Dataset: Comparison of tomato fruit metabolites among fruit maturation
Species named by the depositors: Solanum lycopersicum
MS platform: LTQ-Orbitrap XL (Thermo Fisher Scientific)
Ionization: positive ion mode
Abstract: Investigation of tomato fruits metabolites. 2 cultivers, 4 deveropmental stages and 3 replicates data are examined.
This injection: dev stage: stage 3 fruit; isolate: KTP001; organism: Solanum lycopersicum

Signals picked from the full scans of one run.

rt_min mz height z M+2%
5.79 188.060 6.6e4 - -
5.79 188.082 6.2e4 - -
5.79 205.119 5.1e4 - -
5.79 205.075 4.8e4 - -
5.79 188.090 4.2e4 - -
5.81 205.092 2.8e5 - -
5.81 205.107 1.4e5 - -
5.81 132.081 6.5e4 - -
5.81 289.050 6.1e4 - -
5.81 205.084 5.2e4 - -
5.81 578.309 4.5e4 - -
5.81 463.106 3.9e4 - -
5.83 205.090 1.5e5 - -
5.83 578.339 4.9e4 - -
5.83 578.266 4.5e4 - -
5.83 578.254 4.1e4 - -
5.83 775.213 3.4e4 - -
5.85 578.446 4.2e4 - -
5.85 578.379 3.8e4 - -
5.89 578.177 4.0e4 - -
5.92 250.131 4.7e4 - -
5.92 146.055 3.5e4 - -
5.94 327.066 5.4e4 - -
5.96 199.278 7.1e4 - -
6.00 327.060 5.1e4 - -
6.02 207.149 2.8e5 1 -
6.02 261.144 6.5e4 - -
6.05 230.033 6.2e4 - -
6.05 109.065 4.9e4 - -
6.05 578.386 3.4e4 - -
6.07 327.084 6.2e4 - -
6.07 624.286 4.6e4 - -
6.09 384.059 5.1e4 - -
6.12 578.331 5.9e4 - -
6.12 578.352 4.4e4 - -
6.12 578.367 4.1e4 - -
6.12 183.065 3.4e4 - -
6.15 111.080 5.0e4 - -
6.15 180.102 4.0e4 - -
6.15 203.114 3.5e4 - -
